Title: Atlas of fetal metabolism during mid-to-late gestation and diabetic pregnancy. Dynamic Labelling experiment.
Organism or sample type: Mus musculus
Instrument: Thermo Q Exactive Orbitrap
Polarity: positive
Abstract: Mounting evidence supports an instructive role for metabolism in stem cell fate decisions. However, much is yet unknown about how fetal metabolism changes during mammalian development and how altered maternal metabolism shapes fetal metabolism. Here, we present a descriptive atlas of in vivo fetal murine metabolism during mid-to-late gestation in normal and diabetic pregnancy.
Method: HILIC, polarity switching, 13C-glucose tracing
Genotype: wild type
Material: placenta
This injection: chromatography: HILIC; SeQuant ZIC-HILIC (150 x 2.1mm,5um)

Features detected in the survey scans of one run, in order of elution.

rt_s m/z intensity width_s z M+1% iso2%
610 164.9298 4.0e4 42 - - -
610 313.0631 3.8e4 17 - - -
610 621.6928 3.6e4 34 - - -
610 220.9246 2.8e4 42 - - -
610 193.0942 2.7e4 28 - - -
610 134.0446 2.6e4 21 - - -
610 621.0663 2.3e4 28 - - -
610 329.0371 1.0e4 14 - - -
610 344.1080 9.2e3 14 - - -
610 212.0329 8.5e3 31 - - -
610 291.0814 8.2e3 14 - - -
610 192.0240 7.1e3 14 - - -
610 246.9211 7.0e3 31 - - -
610 124.0756 5.7e3 125 - - -
613 828.0874 7.9e4 34 3 78 -
613 621.4423 7.8e4 34 - - -
613 993.5041 3.4e4 31 - - -
613 993.7051 3.2e4 24 - - -
613 993.3029 2.9e4 28 1 36 -
613 993.9054 2.4e4 34 - - -
613 994.1073 1.5e4 31 - - -
613 280.9343 1.1e4 80 - - -
613 318.9380 7.7e3 28 - - -
613 175.1187 7.2e3 38 - - -
613 129.1022 6.7e3 14 - - -
613 164.1279 6.6e3 14 - - -
613 144.9928 5.5e3 28 - - -
613 276.9200 5.2e3 24 - - -
617 238.0374 6.5e4 17 - - -
617 827.9203 5.9e4 28 3 146 -
617 621.5677 5.8e4 31 - - -
617 709.6463 5.7e4 28 1 39 -
617 340.0799 3.5e4 17 - - -
617 621.8187 2.5e4 24 - - -
617 265.1305 8.4e3 37 - - -
617 260.0196 7.7e3 14 - - -
617 667.0804 7.1e3 14 - - -
617 380.8934 6.6e3 28 - - -
617 198.1233 6.5e3 101 - - -
617 198.0008 5.6e3 28 - - -
617 233.9671 4.2e3 14 - - -
621 142.9384 9.2e4 14 - - -
621 621.1919 8.6e4 28 - - -
621 710.3621 8.5e4 34 - - -
621 164.9202 7.1e4 17 - - -
621 710.5056 5.8e4 27 - - -
621 293.0971 4.4e4 24 - - -
621 590.0885 3.1e4 17 - - -
621 827.7525 2.4e4 38 - - -
621 333.0854 2.0e4 61 - - -
621 354.0252 1.4e4 20 - - -
621 137.9830 1.1e4 17 - - -
621 612.0686 1.1e4 14 - - -
621 339.3441 8.2e3 134 - - -
621 226.1068 7.5e3 104 - - -
624 621.3175 8.9e4 31 - - -
624 212.1050 8.3e4 27 - - -
624 375.2228 7.4e4 17 - - -
624 355.0181 5.0e4 17 - - -
624 194.1172 3.5e4 154 - - -
624 184.0898 3.1e4 17 - - -
624 828.7555 2.7e4 34 - - -
624 423.1819 1.7e4 27 - - -
624 153.1020 1.1e4 97 - - -
624 309.0938 1.0e4 126 - - -
624 237.1954 1.0e4 168 - - -
624 172.0964 1.0e4 167 - - -
624 235.1643 9.8e3 27 - - -
624 100.0396 8.9e3 819 - - -
624 193.1583 8.3e3 94 - - -
624 136.0867 6.7e3 81 - - -
624 370.2323 6.6e3 74 - - -
624 156.1098 5.4e3 337 - - -
627 88.0761 9.5e4 187 - - -
627 114.0662 7.5e4 126 - - -
627 277.1023 7.3e4 13 - - -
627 298.5694 6.3e4 17 - - -
627 755.0884 5.2e4 17 1 30 -
627 259.0919 5.1e4 17 - - -
627 537.0976 4.9e4 13 - - -
627 112.1146 4.1e4 13 - - -
627 212.0811 3.6e4 34 - - -
627 313.1749 3.6e4 50 1 19 -
627 192.1227 3.1e4 20 - - -
627 269.5667 2.8e4 14 - - -
627 400.2430 2.6e4 464 - - -
627 307.0642 2.4e4 14 - - -
627 355.0732 2.3e4 17 - - -
627 154.0860 2.2e4 48 - - -
627 188.1754 2.2e4 51 - - -
627 691.1339 1.9e4 17 - - -
627 112.1169 1.9e4 24 - - -
627 220.1324 1.6e4 373 - - -
627 844.2491 1.6e4 17 - - -
627 282.2785 1.4e4 27 - - -
627 369.0222 1.3e4 114 - - -
627 117.0659 1.3e4 359 - - -
627 228.1228 1.3e4 24 - - -
627 157.0969 1.1e4 127 - - -
627 111.0442 9.2e3 53 - - -
